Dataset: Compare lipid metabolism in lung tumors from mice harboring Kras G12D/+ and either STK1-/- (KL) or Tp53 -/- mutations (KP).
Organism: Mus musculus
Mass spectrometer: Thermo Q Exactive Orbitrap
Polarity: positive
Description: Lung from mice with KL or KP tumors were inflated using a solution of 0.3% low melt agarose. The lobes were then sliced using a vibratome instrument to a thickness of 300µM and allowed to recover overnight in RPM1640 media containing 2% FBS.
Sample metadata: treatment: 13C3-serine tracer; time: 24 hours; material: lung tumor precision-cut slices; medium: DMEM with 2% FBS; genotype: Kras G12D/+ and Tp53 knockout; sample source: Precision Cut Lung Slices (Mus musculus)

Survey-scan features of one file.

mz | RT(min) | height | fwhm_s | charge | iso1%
599.503 | 15.17 | 1.3e7 | 8 | 1 | 42
1449.980 | 15.17 | 8.7e6 | 8 | 1 | 92
846.694 | 15.18 | 1.0e7 | 11 | 1 | 52
1467.006 | 15.19 | 1.2e7 | 8 | 1 | 96
900.801 | 15.19 | 7.5e7 | 26 | 1 | 62
830.663 | 15.19 | 1.6e7 | 8 | 1 | 55
642.603 | 15.31 | 9.9e6 | 7 | 1 | 41
607.566 | 15.32 | 1.3e7 | 7 | 1 | 41
842.723 | 15.32 | 1.1e7 | 21 | - | -
846.736 | 15.32 | 7.7e6 | 14 | 1 | 36
919.748 | 15.34 | 2.1e7 | 11 | 1 | 60
916.738 | 15.34 | 1.6e7 | 11 | 1 | 64
872.711 | 15.37 | 1.4e7 | 16 | 1 | 54
565.555 | 15.39 | 1.8e7 | 6 | 1 | 40
600.592 | 15.39 | 1.6e7 | 6 | 1 | 40
583.566 | 15.39 | 1.6e7 | 7 | 1 | 42
945.764 | 15.43 | 8.9e6 | 12 | 1 | 59
785.738 | 15.47 | 8.7e6 | 10 | 1 | 53
652.660 | 15.48 | 1.0e8 | 7 | - | -
654.666 | 15.48 | 8.2e7 | 7 | 1 | 39
653.663 | 15.48 | 8.0e7 | 7 | - | -
678.675 | 15.59 | 1.0e7 | 7 | - | -
679.679 | 15.59 | 8.8e6 | 7 | - | -
879.811 | 15.60 | 1.4e8 | 25 | 1 | 55
876.802 | 15.60 | 1.1e8 | 25 | 1 | 61
882.790 | 15.60 | 3.1e7 | 28 | 1 | 64
821.733 | 15.60 | 1.9e7 | 19 | 1 | 53
818.723 | 15.60 | 1.2e7 | 17 | 1 | 58
680.682 | 15.60 | 6.9e6 | 7 | 1 | 31
664.660 | 15.63 | 2.1e7 | 7 | 1 | 47
646.649 | 15.63 | 1.5e7 | 7 | 1 | 48
884.802 | 15.70 | 8.7e6 | 35 | - | -
1469.022 | 15.78 | 1.0e7 | 9 | 1 | 91
1019.780 | 15.79 | 9.8e6 | 11 | 1 | 66
1016.770 | 15.79 | 8.8e6 | 11 | 1 | 76
1451.995 | 15.79 | 7.7e6 | 9 | 1 | 86
896.752 | 15.82 | 1.2e7 | 28 | - | -
942.754 | 15.83 | 2.2e7 | 18 | 1 | 69
945.764 | 15.85 | 2.1e7 | 19 | 1 | 62
895.748 | 15.85 | 2.1e7 | 28 | - | -
892.738 | 15.85 | 2.0e7 | 26 | 1 | 61
868.760 | 15.89 | 8.3e6 | 7 | 1 | 56
894.752 | 16.01 | 9.2e6 | 17 | - | -
929.829 | 16.01 | 5.0e7 | 28 | 1 | 51
928.830 | 16.01 | 2.9e7 | 22 | - | -
871.749 | 16.13 | 3.0e7 | 13 | 1 | 56
927.820 | 16.13 | 2.5e7 | 37 | - | -
868.739 | 16.13 | 2.2e7 | 16 | 1 | 63
744.592 | 16.13 | 9.3e6 | 7 | 1 | 55
727.566 | 16.13 | 7.8e6 | 7 | 1 | 54
976.832 | 16.14 | 1.1e7 | 28 | 1 | 66
678.675 | 16.22 | 1.1e8 | 8 | 1 | 52
660.665 | 16.22 | 7.7e7 | 8 | 1 | 51
700.657 | 16.23 | 9.4e6 | 8 | 1 | 48
926.817 | 16.29 | 3.9e7 | 37 | - | -
636.665 | 16.30 | 7.9e6 | 7 | 1 | 44
995.779 | 16.35 | 4.7e7 | 12 | 1 | 66
992.770 | 16.35 | 3.3e7 | 12 | 1 | 72
923.770 | 16.35 | 6.4e6 | 17 | - | -
921.764 | 16.37 | 3.0e7 | 26 | 1 | 59
836.806 | 16.38 | 7.6e6 | 32 | 1 | 62
918.754 | 16.39 | 2.9e7 | 17 | 1 | 66
584.561 | 16.42 | 2.6e7 | 7 | 1 | 39
945.764 | 16.42 | 2.3e7 | 13 | 1 | 64
847.749 | 16.42 | 2.1e7 | 16 | 1 | 55
942.754 | 16.42 | 1.4e7 | 12 | 1 | 61
844.739 | 16.43 | 1.9e7 | 16 | 1 | 60
771.717 | 16.56 | 7.8e6 | 12 | 1 | 49
904.829 | 16.60 | 4.3e7 | 30 | - | -
910.820 | 16.60 | 1.6e7 | 28 | 1 | 61
952.832 | 16.65 | 1.4e7 | 37 | 1 | 70
905.828 | 16.66 | 7.8e7 | 39 | 1 | 50
897.765 | 16.66 | 3.6e7 | 21 | 1 | 57
908.806 | 16.66 | 2.1e7 | 29 | 1 | 66
858.791 | 16.66 | 1.6e7 | 26 | 1 | 63
955.843 | 16.66 | 1.3e7 | 52 | 1 | 57
971.780 | 16.67 | 4.2e7 | 25 | 1 | 68
968.770 | 16.69 | 3.2e7 | 25 | 1 | 72
894.755 | 16.71 | 2.7e7 | 21 | 1 | 63
681.694 | 16.72 | 8.3e6 | 8 | - | -
680.691 | 16.73 | 9.9e6 | 8 | - | -
682.698 | 16.74 | 6.6e6 | 8 | 1 | 37
880.718 | 16.76 | 1.7e7 | 13 | 1 | 66
902.817 | 16.77 | 7.4e7 | 40 | 1 | 62
746.681 | 16.84 | 2.8e7 | 22 | 1 | 55
921.764 | 16.96 | 3.0e7 | 14 | - | -
918.754 | 16.98 | 2.7e7 | 14 | 1 | 65
922.768 | 16.98 | 1.7e7 | 14 | - | -
873.762 | 17.00 | 1.8e7 | 26 | 1 | 55
870.753 | 17.01 | 2.3e7 | 25 | - | -
954.847 | 17.10 | 6.9e6 | 37 | - | -
797.733 | 17.14 | 2.9e7 | 15 | 1 | 50
794.723 | 17.15 | 1.7e7 | 15 | 1 | 57
871.750 | 17.21 | 6.9e7 | 15 | 1 | 55
868.739 | 17.21 | 3.3e7 | 15 | 1 | 62
834.791 | 17.21 | 1.3e7 | 26 | 1 | 60
947.780 | 17.25 | 5.9e7 | 16 | - | -
944.770 | 17.29 | 4.6e7 | 16 | 1 | 66
948.783 | 17.29 | 3.7e7 | 16 | 1 | 34
897.764 | 17.29 | 2.7e7 | 16 | 1 | 58
997.796 | 17.41 | 9.4e6 | 16 | 1 | 66
994.786 | 17.41 | 6.8e6 | 24 | - | -
930.848 | 17.46 | 1.7e7 | 33 | - | -
931.848 | 17.51 | 1.7e7 | 23 | - | -
932.848 | 17.54 | 6.3e6 | 23 | - | -
928.833 | 17.58 | 1.4e7 | 21 | 1 | 66
884.807 | 17.58 | 1.2e7 | 18 | 1 | 64
923.780 | 17.60 | 3.7e7 | 13 | 1 | 61
920.770 | 17.61 | 2.7e7 | 13 | 1 | 69
823.749 | 17.65 | 9.4e6 | 12 | - | -
820.739 | 17.65 | 7.3e6 | 12 | 1 | 56
971.780 | 17.67 | 1.7e7 | 11 | 1 | 64
968.770 | 17.67 | 1.3e7 | 10 | 1 | 71
847.749 | 17.69 | 1.1e7 | 10 | 1 | 53
844.739 | 17.69 | 8.4e6 | 12 | 1 | 58
706.707 | 17.69 | 7.0e6 | 9 | 1 | 49
734.570 | 17.95 | 1.1e7 | 7 | 1 | 42
732.554 | 17.95 | 6.5e6 | 4 | 1 | 44
790.560 | 18.02 | 1.3e7 | 17 | 1 | 55
812.544 | 18.02 | 7.7e6 | 17 | 1 | 55
